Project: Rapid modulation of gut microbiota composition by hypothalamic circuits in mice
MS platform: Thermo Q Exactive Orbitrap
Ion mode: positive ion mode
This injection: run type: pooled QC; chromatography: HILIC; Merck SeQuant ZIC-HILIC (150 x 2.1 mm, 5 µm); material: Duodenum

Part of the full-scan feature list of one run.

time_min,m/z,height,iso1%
17.29,386.214,6.2e4,-
17.29,597.854,6.0e4,91
17.29,447.255,5.0e4,-
17.35,317.193,6.5e5,-
17.35,115.087,2.5e5,-
17.35,244.165,2.4e5,-
17.35,315.202,1.8e5,15
17.35,475.287,1.4e5,-
17.35,246.156,1.0e5,-
17.35,177.061,7.8e4,-
17.35,233.022,7.6e4,-
17.35,187.144,7.1e4,-
17.35,418.265,6.6e4,-
17.40,338.182,4.4e5,16
17.45,262.176,1.1e5,-
17.45,359.203,9.4e4,-
17.45,333.213,7.6e4,-
17.45,397.208,6.6e4,-
17.51,83.058,3.2e5,-
17.51,206.055,1.4e5,-
17.51,428.784,1.3e5,57
17.51,390.234,8.7e4,-
17.51,298.151,8.3e4,-
17.51,388.230,5.3e4,-
17.51,346.208,5.0e4,-
17.56,310.176,2.1e5,-
17.56,83.081,9.1e4,-
17.62,284.135,4.8e5,12
17.62,306.117,7.9e4,-
17.67,288.228,6.1e5,14
17.67,243.109,5.6e5,8
17.67,260.171,2.4e5,-
17.67,144.618,1.5e5,-
17.67,301.187,1.4e5,-
17.67,218.150,8.9e4,-
17.67,244.129,5.4e4,-
17.67,417.154,5.1e4,-
17.73,133.105,1.2e6,-
17.73,124.100,1.0e6,-
17.73,104.071,9.3e5,3
17.73,177.102,8.7e5,-
17.73,123.055,7.6e5,-
17.73,270.119,7.1e5,9
17.73,72.081,5.3e5,-
17.73,84.057,4.2e5,-
17.73,162.076,3.1e5,-
17.73,132.066,2.5e5,-
17.73,60.045,2.1e5,-
17.73,121.065,2.0e5,-
17.73,235.080,1.8e5,-
17.73,347.203,1.7e5,-
17.73,213.639,1.6e5,-
17.73,116.082,1.6e5,-
17.73,150.076,1.5e5,-
17.73,130.097,1.5e5,-
17.73,143.081,1.5e5,-
17.73,292.101,1.3e5,-
17.73,250.122,1.2e5,-
17.73,157.097,1.1e5,-
17.73,402.234,9.6e4,-
17.73,121.081,9.3e4,-
17.73,132.106,9.2e4,-
17.73,142.097,8.9e4,-
17.73,130.109,7.3e4,-
17.73,87.044,6.8e4,-
17.73,178.123,6.7e4,-
17.73,153.066,6.6e4,-
17.73,159.113,6.1e4,-
17.73,187.108,5.7e4,-
17.73,117.102,5.3e4,-
17.73,132.061,5.2e4,-
17.73,156.102,5.0e4,-
17.73,303.177,4.9e4,-
17.73,119.082,4.8e4,-
17.78,74.060,1.5e6,-
17.78,76.039,1.4e6,2
17.78,79.990,6.6e5,-
17.78,146.081,5.5e5,-
17.78,160.076,5.2e5,-
17.78,94.062,4.7e5,6
17.78,289.187,4.4e5,-
17.78,156.072,4.0e5,-
17.78,176.113,3.5e5,-
17.78,70.065,2.4e5,-
17.78,136.062,2.1e5,-
17.78,180.087,1.7e5,-
17.78,164.092,1.4e5,-
17.78,145.097,1.2e5,-
17.78,132.107,1.2e5,-
17.78,75.057,8.8e4,-
17.78,136.048,8.3e4,-
17.78,158.117,8.1e4,-
17.78,377.214,7.3e4,-
17.78,142.086,6.9e4,-
17.78,112.050,6.6e4,-
17.78,77.091,6.5e4,-
17.78,144.065,6.5e4,-
17.78,129.105,6.0e4,-
17.78,92.059,5.3e4,-
17.78,158.092,5.2e4,-
